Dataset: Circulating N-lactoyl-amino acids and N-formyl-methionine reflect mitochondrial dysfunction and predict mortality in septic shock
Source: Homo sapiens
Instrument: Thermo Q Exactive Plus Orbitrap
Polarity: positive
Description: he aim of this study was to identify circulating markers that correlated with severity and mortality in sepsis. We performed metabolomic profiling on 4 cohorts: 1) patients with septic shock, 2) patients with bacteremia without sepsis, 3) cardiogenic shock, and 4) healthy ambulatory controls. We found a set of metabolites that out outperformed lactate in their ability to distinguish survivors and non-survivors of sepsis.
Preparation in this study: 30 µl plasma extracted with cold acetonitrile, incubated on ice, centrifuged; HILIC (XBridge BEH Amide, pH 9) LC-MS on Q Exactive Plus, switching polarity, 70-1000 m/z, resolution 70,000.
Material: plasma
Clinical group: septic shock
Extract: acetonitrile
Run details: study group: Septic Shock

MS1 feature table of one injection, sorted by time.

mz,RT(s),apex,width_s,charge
337.142,291,1.0e5,12,-
191.103,291,7.6e4,5,-
203.980,291,5.8e4,5,-
74.024,293,8.2e5,7,-
155.081,293,7.8e5,5,-
372.140,293,5.9e5,6,-
725.129,293,3.3e5,5,1
222.079,293,2.9e5,5,-
159.113,293,2.9e5,7,-
162.050,293,1.9e5,9,-
172.097,293,1.4e5,7,-
73.078,293,1.1e5,6,-
170.092,293,8.9e4,11,-
217.118,293,7.8e4,5,-
117.390,293,7.6e4,5,-
96.081,293,6.2e4,16,-
153.067,293,5.7e4,13,-
243.101,294,7.7e5,6,-
520.218,294,7.3e5,7,1
130.050,294,4.9e5,6,-
158.081,294,4.7e5,6,-
167.049,294,3.4e5,6,-
228.098,294,3.2e5,5,-
129.066,294,2.8e5,36,-
218.150,294,2.6e5,7,-
120.102,294,2.5e5,6,-
191.139,294,1.8e5,9,-
115.061,294,1.4e5,12,-
260.161,294,1.3e5,4,-
137.027,294,1.3e5,5,-
176.092,294,1.1e5,6,-
140.071,294,8.5e4,12,-
222.097,294,8.2e4,13,-
218.093,294,7.7e4,6,-
146.980,294,6.3e4,9,-
398.033,295,6.0e5,5,-
523.048,295,5.6e5,6,-
506.202,295,5.5e5,5,-
294.154,295,5.4e5,7,-
251.037,295,5.4e5,5,-
188.128,295,5.1e5,6,-
773.077,295,3.9e5,5,-
104.082,295,3.7e5,7,-
108.011,295,3.5e5,6,-
85.028,295,2.9e5,5,-
300.175,295,2.7e5,7,-
98.035,295,2.2e5,8,-
143.049,295,2.0e5,6,-
273.018,295,1.9e5,5,-
99.067,295,1.8e5,6,-
127.021,295,1.8e5,5,-
198.074,295,1.7e5,5,-
187.071,295,1.6e5,6,-
747.110,295,1.1e5,6,-
127.019,295,1.1e5,5,-
315.127,295,1.0e5,8,-
87.100,295,1.0e5,12,-
307.096,295,1.0e5,6,-
872.126,295,9.2e4,5,-
217.155,295,6.8e4,9,-
224.095,295,6.5e4,7,-
119.085,295,6.3e4,16,-
316.137,296,5.2e5,9,-
125.071,296,5.1e5,6,-
114.055,296,3.5e5,7,-
381.106,296,3.1e5,6,-
420.015,296,2.2e5,7,-
622.096,296,2.0e5,11,-
172.074,296,1.9e5,6,-
769.091,296,5.6e4,6,-
117.102,296,5.6e4,12,-
169.986,297,1.1e6,9,-
652.338,297,1.1e6,5,1
174.112,297,1.1e6,12,1
548.234,297,7.7e5,5,1
553.189,297,3.9e5,4,-
104.992,297,3.7e5,8,-
322.157,297,3.5e5,6,-
418.171,297,2.6e5,5,-
431.165,297,2.3e5,5,-
423.126,297,2.0e5,6,-
397.080,297,1.7e5,5,-
180.102,297,1.6e5,6,-
244.111,297,1.6e5,7,-
181.053,297,1.4e5,9,-
316.982,297,1.4e5,9,-
644.076,297,1.3e5,9,-
407.075,297,1.2e5,6,-
210.160,297,1.1e5,5,-
128.107,297,7.5e4,20,-
132.066,297,7.2e4,9,-
126.091,297,7.2e4,5,-
143.118,297,6.8e4,8,-
97.076,297,6.4e4,12,-
375.098,297,5.8e4,6,-
86.096,298,1.1e6,23,-
205.121,298,1.1e6,6,-
196.023,298,7.8e5,7,-
100.076,298,5.4e5,5,-
206.136,298,4.9e5,6,-
70.065,298,4.7e5,7,-
167.031,298,4.0e5,6,-
208.140,298,3.1e5,6,-
100.112,298,2.9e5,7,-
242.079,298,2.2e5,5,-
185.960,298,1.9e5,7,-
350.049,298,1.9e5,7,-
519.063,298,1.7e5,6,-
408.074,298,1.6e5,6,-
86.032,298,1.5e5,6,-
147.121,298,9.3e4,5,-
117.066,298,8.5e4,15,-
230.152,300,7.5e5,6,-
372.066,300,5.3e5,7,-
102.091,300,4.1e5,33,-
613.268,300,3.2e5,5,-
246.095,300,2.7e5,5,-
220.004,300,2.2e5,7,-
126.055,300,1.1e5,7,-
228.010,300,1.0e5,6,-
221.076,300,9.8e4,6,-
265.151,300,9.4e4,5,-
82.065,300,9.4e4,12,-
188.176,300,9.3e4,13,-
214.090,300,7.5e4,8,-
92.037,300,6.4e4,101,-
245.948,300,6.3e4,7,-
184.058,301,1.2e6,4,-
251.136,301,9.4e5,6,-
167.074,301,8.8e5,10,1
160.034,301,8.1e5,4,-
95.060,301,7.3e5,6,-
195.074,301,6.5e5,5,-
197.090,301,4.7e5,5,-
208.094,301,3.7e5,5,-
433.237,301,3.4e5,7,-
116.082,301,3.3e5,7,-
196.094,301,3.1e5,5,-
160.037,301,1.8e5,7,-
501.199,301,1.6e5,13,-
98.060,301,1.4e5,8,-
503.114,301,1.0e5,10,-
211.069,302,1.0e6,5,-
333.030,302,9.8e5,5,-
84.081,302,7.0e5,8,-
140.068,302,6.0e5,10,-
458.045,302,5.0e5,3,-
200.035,302,3.5e5,5,-
193.058,302,2.3e5,5,-
430.161,302,1.9e5,21,-
569.241,302,1.8e5,5,-
386.124,302,1.2e5,12,-
481.132,303,1.0e6,12,-
277.089,303,9.3e5,6,-
231.134,303,6.5e5,6,-
157.097,303,5.0e5,7,-
359.124,303,3.6e5,28,-
160.108,303,3.6e5,7,-
158.092,303,3.4e5,5,-
142.086,303,3.4e5,7,-
227.064,303,3.2e5,3,-
307.065,303,2.7e5,5,-
115.392,303,2.6e5,6,-
265.105,303,2.5e5,5,-
164.128,303,2.4e5,12,-
189.087,303,2.3e5,7,-
288.155,303,1.8e5,6,-
413.096,303,1.4e5,14,-
136.037,303,1.1e5,9,-
97.040,303,9.5e4,8,-
172.083,303,8.5e4,7,-
174.033,304,1.2e6,6,-
311.048,304,9.2e5,6,1
145.097,304,7.8e5,6,-
350.066,304,5.4e5,6,-
174.087,304,5.3e5,19,-
177.087,304,5.0e5,6,-
436.063,304,4.3e5,5,-
178.053,304,4.0e5,9,-
288.084,304,3.8e5,6,-
520.260,304,3.1e5,6,-
221.042,304,2.9e5,7,-
187.071,304,2.8e5,5,-
403.142,304,1.7e5,19,-
392.105,304,1.3e5,14,-
254.066,304,9.7e4,8,-
71.062,304,8.0e4,5,-
136.076,305,1.3e6,12,1
567.277,305,8.3e5,6,1
123.044,305,4.7e5,14,-
395.156,305,4.7e5,13,-
116.086,305,4.1e5,5,-
147.076,305,3.3e5,6,-
157.024,305,3.0e5,5,-
230.113,305,2.7e5,5,-
220.030,305,1.8e5,19,-
562.321,305,1.7e5,5,-
129.055,305,1.7e5,8,-
266.102,305,1.5e5,7,-
219.047,305,1.4e5,10,-
96.044,305,1.3e5,20,-
388.132,305,1.2e5,12,-
271.075,305,1.2e5,15,-
115.062,305,1.1e5,7,-
187.079,305,9.5e4,12,-
263.056,305,8.4e4,7,-
225.047,307,9.0e5,14,-
118.123,307,8.5e5,10,-
261.088,307,7.8e5,6,-
239.106,307,6.2e5,6,-
221.063,307,5.1e5,15,-
236.095,307,4.6e5,6,-
96.068,307,4.3e5,8,-
497.120,307,3.7e5,3,-
145.108,307,3.1e5,10,-
509.162,307,3.1e5,5,-
86.060,307,3.0e5,17,-
227.083,307,2.6e5,13,-
119.049,307,2.4e5,15,-
221.025,307,2.1e5,19,-
254.139,307,1.9e5,5,-
160.060,307,1.8e5,10,-
207.097,307,1.6e5,5,-
273.058,307,1.6e5,5,-
359.135,307,1.2e5,10,-
283.117,307,1.2e5,8,-
146.980,307,1.0e5,9,-
128.107,307,6.8e4,21,-
142.063,308,1.3e6,5,-
150.077,308,7.1e5,6,-
221.113,308,3.8e5,6,-
144.066,308,3.7e5,10,-
220.118,308,3.7e5,7,-
243.095,308,3.0e5,7,-
115.050,308,2.6e5,5,-
210.073,308,2.0e5,6,-
126.055,308,1.9e5,8,-
82.945,308,1.8e5,8,-
241.129,308,1.7e5,8,-
504.207,308,1.7e5,5,-
196.082,308,1.5e5,8,-
178.071,308,1.5e5,8,-
201.087,308,1.4e5,8,-
386.146,308,1.1e5,8,-
394.153,308,8.7e4,12,-
123.055,309,1.0e6,6,-
87.044,309,7.8e5,6,-
209.063,309,4.1e5,14,-
168.096,309,4.1e5,10,-
186.076,309,3.1e5,7,-
148.047,309,2.9e5,6,-
101.006,309,2.7e5,5,-
85.040,309,2.4e5,25,-
203.102,309,1.9e5,17,-
226.116,309,1.8e5,6,-
396.150,309,1.8e5,7,-
238.074,309,1.7e5,5,-
207.066,309,1.5e5,12,-
337.142,309,1.5e5,19,-
115.049,309,1.1e5,7,-
160.043,309,1.0e5,6,-
145.050,310,1.1e6,9,-
161.092,310,1.1e6,6,-
177.033,310,1.1e6,6,1
318.131,310,9.9e5,5,-
166.086,310,9.4e5,20,-
241.070,310,8.5e5,9,2
89.042,310,7.9e5,9,-
97.028,310,7.5e5,7,-
397.122,310,7.4e5,16,1
163.060,310,7.2e5,9,-
391.101,310,7.2e5,16,-
127.039,310,6.7e5,9,-
151.070,310,6.3e5,9,-
517.063,310,6.0e5,5,-
111.055,310,5.6e5,14,-
150.058,310,4.3e5,12,-
102.045,310,3.9e5,9,-
130.050,310,3.8e5,17,-
365.105,310,3.7e5,7,-
203.114,310,3.5e5,9,-
109.029,310,2.7e5,7,-
175.071,310,2.5e5,3,-
371.125,310,2.4e5,5,-
133.059,310,2.4e5,8,-
598.191,310,2.3e5,5,-
116.030,310,2.3e5,6,-
339.038,310,2.0e5,10,-
390.105,310,1.7e5,16,-
133.032,310,1.5e5,8,-
99.044,310,1.5e5,10,-
317.098,310,1.5e5,6,-
185.103,310,1.5e5,8,-
334.093,310,1.4e5,5,-
203.150,310,1.4e5,14,-
88.039,310,1.3e5,10,-
150.086,310,1.2e5,9,-
519.101,310,1.2e5,9,-
392.166,310,1.1e5,8,-
113.071,310,1.1e5,13,-
172.072,310,1.1e5,7,-
584.342,310,1.1e5,5,-
408.179,310,1.0e5,12,-
158.045,310,1.0e5,5,-
201.044,310,8.9e4,9,-
418.156,310,8.5e4,10,-
201.160,310,7.3e4,6,-
209.174,310,6.5e4,9,-
572.235,310,5.6e4,6,-
472.217,311,1.0e6,5,-
477.173,311,1.0e6,6,1
162.076,311,9.3e5,16,-
275.021,311,7.2e5,5,-
436.035,311,6.9e5,5,-
317.056,311,6.7e5,13,1
269.074,311,6.5e5,5,-
370.064,311,5.9e5,5,-
120.081,311,4.6e5,17,-
147.076,311,3.6e5,13,-
165.064,311,3.1e5,6,-
549.034,311,2.3e5,5,-
169.080,311,2.3e5,9,-
194.048,311,2.1e5,10,-
396.126,311,2.0e5,16,-
144.982,311,1.8e5,27,-
273.108,311,1.7e5,5,-
191.139,311,1.7e5,12,-
259.092,311,1.5e5,5,-
214.118,311,1.4e5,11,-
203.020,311,1.4e5,14,-
169.097,311,1.3e5,6,-
589.298,311,1.3e5,6,-
246.170,311,1.2e5,6,-
291.119,311,1.2e5,13,-
279.159,311,9.8e4,12,-
109.060,311,8.6e4,8,-
415.133,311,8.1e4,8,-
119.086,311,6.0e4,14,-
132.066,312,1.3e6,3,-
203.045,312,8.2e5,7,-
254.088,312,8.0e5,7,-
203.044,312,7.8e5,14,-
498.086,312,5.2e5,9,-
80.050,312,5.0e5,41,-
209.065,312,4.2e5,6,-
272.134,312,3.2e5,5,-
218.139,312,2.3e5,5,-
281.164,312,1.8e5,5,-
188.092,312,1.7e5,13,-
541.084,312,1.0e5,9,-
224.043,312,8.4e4,14,-
180.069,312,7.9e4,13,-
201.031,314,8.7e5,5,-
402.054,314,6.9e5,8,-
164.092,314,6.3e5,8,-
80.948,314,4.6e5,9,-
276.070,314,2.9e5,5,-
283.140,314,2.6e5,5,-
574.084,314,2.0e5,5,-
285.116,314,1.7e5,5,-
104.074,314,1.7e5,5,-
254.099,314,1.2e5,6,-
409.112,314,9.0e4,8,-
313.100,314,6.1e4,6,-
366.116,315,1.1e6,4,-
142.086,315,9.8e5,7,1
372.136,315,5.4e5,4,-
197.053,315,3.5e5,13,-
190.107,315,3.1e5,9,-
307.026,315,2.2e5,7,-
74.060,315,1.4e5,15,-
208.118,315,1.2e5,5,-
224.095,315,1.1e5,19,-
289.072,315,8.2e4,9,-
175.119,315,7.9e4,13,-
330.098,315,7.8e4,7,-
306.030,315,7.4e4,6,-
159.113,315,5.9e4,11,-
205.118,316,1.3e6,6,1
215.139,316,8.8e5,19,1
246.091,316,8.6e5,4,-
308.141,316,8.0e5,5,-
202.082,316,7.7e5,5,-
240.061,316,7.5e5,5,-
147.113,316,5.7e5,7,-
343.064,316,5.0e5,6,-
191.103,316,3.3e5,6,-
271.092,316,3.0e5,5,-
229.088,316,2.6e5,5,-
81.045,316,2.6e5,13,-
194.102,316,2.4e5,9,-
381.028,316,2.3e5,5,-
202.069,316,2.1e5,8,-
265.105,316,1.6e5,6,-
227.139,316,1.6e5,7,-
112.051,316,1.5e5,9,-
258.109,316,1.4e5,5,-
170.092,316,1.1e5,19,-
224.113,316,1.1e5,11,-
133.097,316,1.0e5,14,-
